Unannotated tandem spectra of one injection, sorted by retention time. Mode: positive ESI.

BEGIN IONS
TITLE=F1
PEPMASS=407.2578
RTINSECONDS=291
93.047 8
111.046 7
121.041 17
121.103 6
124.117 7
153.092 6
155.046 7
155.108 6
168.868 6
227.124 6
241.144 6
249.103 6
291.104 6
372.307 6
383.180 7
387.238 8
389.241 37
407.252 100
END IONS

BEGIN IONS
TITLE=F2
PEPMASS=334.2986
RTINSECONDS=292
105.032 7
109.102 5
141.023 4
149.059 20
150.063 7
171.108 4
217.151 4
270.284 6
280.264 5
292.055 5
298.274 9
316.282 55
317.195 6
317.289 13
329.162 5
332.190 5
332.315 31
334.295 100
END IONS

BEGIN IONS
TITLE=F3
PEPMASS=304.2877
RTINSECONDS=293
75.109 4
121.106 4
159.058 4
175.072 3
235.170 4
238.252 4
240.266 5
242.247 6
250.254 5
256.263 8
268.262 26
269.266 9
270.247 4
275.201 3
286.273 38
287.273 9
288.279 5
304.283 100
END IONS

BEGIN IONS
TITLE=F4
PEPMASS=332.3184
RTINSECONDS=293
98.983 11
108.077 7
147.122 7
149.059 40
151.003 7
155.105 10
165.117 7
188.132 7
219.230 8
223.074 7
251.197 8
257.115 7
298.237 7
318.135 7
327.084 7
330.233 13
330.310 10
332.314 100
END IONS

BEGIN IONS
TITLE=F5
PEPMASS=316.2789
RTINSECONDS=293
95.087 40
149.059 68
149.099 25
150.062 21
155.106 25
183.101 24
221.118 22
226.125 23
237.175 22
252.200 27
261.157 23
268.263 22
279.196 33
280.263 71
296.307 22
298.272 100
299.278 34
314.183 22
END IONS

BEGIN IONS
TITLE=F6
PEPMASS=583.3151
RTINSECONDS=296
121.040 6
126.098 5
152.099 6
161.130 7
169.100 5
187.146 6
204.141 9
205.088 9
337.109 6
373.059 6
397.695 6
527.326 7
532.287 7
580.284 6
580.351 6
581.288 10
581.332 22
583.307 100
END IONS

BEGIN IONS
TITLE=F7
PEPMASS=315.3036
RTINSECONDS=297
91.058 8
105.033 16
111.903 10
123.113 10
125.097 14
135.078 13
149.058 43
158.056 10
169.147 8
189.114 8
205.188 9
254.247 100
255.170 10
255.253 15
256.258 8
280.261 26
281.260 11
298.274 50
END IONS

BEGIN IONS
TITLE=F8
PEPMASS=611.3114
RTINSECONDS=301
107.087 7
133.088 5
145.101 4
178.167 3
193.081 3
227.120 6
231.081 3
314.215 3
367.245 3
385.183 3
400.221 3
402.208 3
456.201 4
474.275 4
540.335 3
597.330 3
609.317 4
611.303 100
END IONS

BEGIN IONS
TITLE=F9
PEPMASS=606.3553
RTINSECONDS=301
97.063 14
125.095 14
157.085 11
213.112 16
227.125 14
383.205 33
384.205 14
397.220 14
401.215 100
402.220 31
415.230 74
535.277 11
536.299 12
553.296 53
554.303 13
571.307 66
572.314 29
603.391 15
END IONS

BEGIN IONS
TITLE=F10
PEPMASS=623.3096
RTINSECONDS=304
119.088 8
125.091 12
182.159 6
204.977 7
227.121 7
268.169 7
286.277 7
335.207 8
337.104 7
337.231 7
376.122 8
437.242 8
561.629 11
585.362 8
621.312 7
621.356 9
621.415 18
623.302 100
END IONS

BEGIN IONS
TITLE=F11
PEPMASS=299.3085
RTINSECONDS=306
95.089 10
97.065 9
97.079 9
101.060 9
137.131 8
163.153 9
165.089 9
177.141 9
210.116 9
217.159 9
257.247 61
258.250 14
268.262 100
269.265 32
275.255 25
280.237 8
282.276 11
283.217 9
END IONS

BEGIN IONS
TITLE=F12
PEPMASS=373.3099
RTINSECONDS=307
105.070 4
141.115 4
145.098 4
151.147 5
155.064 4
208.120 5
209.117 4
219.142 4
236.125 4
254.247 100
255.246 22
256.249 7
312.229 4
313.206 7
356.212 11
357.219 10
371.237 5
371.298 31
END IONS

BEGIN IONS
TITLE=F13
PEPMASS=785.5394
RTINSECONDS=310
268.262 100
269.265 18
371.326 66
372.328 20
373.329 2
437.188 2
END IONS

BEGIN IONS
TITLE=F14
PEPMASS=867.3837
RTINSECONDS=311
119.085 3
121.098 4
123.079 3
178.124 4
207.052 3
219.115 4
268.259 12
297.166 3
371.331 5
393.313 4
437.184 7
438.201 6
449.233 4
451.269 6
453.166 100
454.172 21
455.170 17
455.341 6
END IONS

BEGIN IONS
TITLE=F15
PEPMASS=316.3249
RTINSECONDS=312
105.031 93
106.085 34
133.100 26
149.057 100
150.061 30
165.122 35
175.075 25
178.932 28
179.106 26
187.110 25
201.124 25
222.100 25
229.154 30
269.263 32
281.210 28
297.146 29
302.212 28
314.325 49
END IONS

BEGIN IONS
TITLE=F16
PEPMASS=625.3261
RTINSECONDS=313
137.061 70
144.159 70
174.996 80
193.097 77
207.143 70
213.118 100
218.145 83
219.987 73
225.043 77
274.137 73
278.137 87
314.077 77
335.155 80
451.279 77
515.356 73
622.036 83
623.347 93
623.368 83
END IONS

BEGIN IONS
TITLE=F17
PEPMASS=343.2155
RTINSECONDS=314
95.087 4
105.033 9
107.071 6
108.077 4
163.072 17
164.074 4
207.206 4
209.136 5
225.223 7
276.264 4
278.281 17
291.267 6
296.292 4
308.292 100
309.297 20
325.202 4
326.303 13
327.306 4
END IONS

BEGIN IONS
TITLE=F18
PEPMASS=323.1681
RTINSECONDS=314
133.065 35
147.080 24
151.077 34
161.058 21
171.078 26
176.081 41
177.089 33
189.100 18
203.105 27
259.165 28
267.266 30
281.116 24
285.278 48
303.289 27
308.292 100
321.110 20
321.204 28
321.237 19
END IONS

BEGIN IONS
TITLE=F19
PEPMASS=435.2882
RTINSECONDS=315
96.092 6
107.087 7
121.039 11
123.082 7
127.992 6
145.101 6
179.142 7
207.098 6
235.130 6
237.156 9
277.180 8
286.192 7
318.192 7
359.261 7
416.237 6
417.275 14
418.275 9
435.284 100
END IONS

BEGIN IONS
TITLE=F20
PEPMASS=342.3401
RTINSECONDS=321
95.085 18
103.073 24
105.032 52
107.085 22
120.094 19
163.073 100
171.097 24
183.097 20
209.123 22
213.074 19
273.153 19
287.162 19
289.184 34
304.230 19
305.195 19
325.202 43
326.205 31
340.245 32
END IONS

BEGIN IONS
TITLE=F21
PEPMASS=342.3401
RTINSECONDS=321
91.054 5
105.032 16
109.096 5
110.992 5
120.101 5
135.036 5
162.853 4
163.076 19
179.078 5
183.103 6
189.109 4
209.118 5
214.068 9
242.251 4
243.102 5
253.113 5
307.211 5
342.335 100
END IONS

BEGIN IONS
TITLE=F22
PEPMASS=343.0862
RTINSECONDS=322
105.033 96
106.036 20
149.059 90
150.060 12
150.984 14
163.075 56
164.077 8
176.999 15
212.986 11
226.981 16
230.987 10
265.014 13
267.011 12
283.025 19
285.028 29
321.156 9
341.304 10
343.082 100
END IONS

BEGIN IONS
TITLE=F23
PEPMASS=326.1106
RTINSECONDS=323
105.034 52
109.101 10
123.082 11
149.059 33
150.062 16
151.110 10
249.259 16
263.227 14
267.267 61
268.265 12
280.266 23
285.277 53
286.290 15
303.292 16
307.257 23
308.263 19
311.221 12
326.107 100
END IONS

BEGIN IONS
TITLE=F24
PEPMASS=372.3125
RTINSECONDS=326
93.066 9
105.032 22
109.103 9
149.058 30
150.981 9
171.097 9
172.105 10
242.882 8
268.260 18
279.223 9
308.091 9
313.227 16
314.245 12
353.264 9
357.206 9
369.347 9
370.291 9
372.309 100
END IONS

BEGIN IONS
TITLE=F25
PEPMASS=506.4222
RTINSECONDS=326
111.080 10
127.109 11
137.133 11
148.096 35
155.108 10
209.056 10
225.145 13
229.139 11
249.189 10
282.276 100
283.280 33
385.341 35
386.341 13
469.287 12
497.216 10
503.318 16
503.415 10
506.415 27
END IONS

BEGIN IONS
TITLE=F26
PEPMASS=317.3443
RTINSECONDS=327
91.056 7
95.091 4
105.032 27
123.115 3
125.095 3
141.957 5
148.946 3
149.058 100
150.062 14
151.064 4
155.142 6
197.149 4
208.169 3
220.126 4
263.204 4
263.233 5
298.315 5
306.140 6
END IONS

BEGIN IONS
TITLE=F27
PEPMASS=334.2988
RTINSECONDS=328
105.032 23
111.109 5
119.075 5
139.152 5
149.059 100
150.063 23
151.110 5
152.048 5
169.134 5
205.160 6
211.169 5
226.044 5
245.224 7
257.169 5
281.245 7
284.297 5
304.202 5
332.317 16
END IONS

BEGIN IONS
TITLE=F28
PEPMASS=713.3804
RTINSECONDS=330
123.083 6
131.085 5
151.113 5
201.112 7
225.160 5
273.171 8
319.211 5
329.176 5
401.221 5
441.210 10
442.208 6
445.226 5
521.312 6
655.348 6
659.375 6
663.451 7
709.409 6
713.371 100
END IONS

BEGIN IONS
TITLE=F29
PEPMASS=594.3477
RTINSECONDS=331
98.102 9
125.098 8
154.109 8
173.137 9
319.221 8
335.219 13
337.105 100
338.106 11
340.116 10
362.161 8
397.215 12
399.227 11
433.260 9
539.356 8
556.352 15
561.737 9
565.560 9
579.312 11
END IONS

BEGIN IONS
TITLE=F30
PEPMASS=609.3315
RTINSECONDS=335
123.076 8
135.076 9
141.112 17
143.084 9
159.113 8
194.126 8
209.157 8
259.175 10
311.137 10
338.216 9
339.246 16
372.249 10
431.111 9
576.341 12
606.316 9
607.346 17
607.393 15
609.324 100
END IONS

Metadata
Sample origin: Homo sapiens
MS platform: maXis
Study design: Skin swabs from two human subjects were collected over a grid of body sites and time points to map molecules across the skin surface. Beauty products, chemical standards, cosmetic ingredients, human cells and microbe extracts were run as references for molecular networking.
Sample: material: skin swab
Project: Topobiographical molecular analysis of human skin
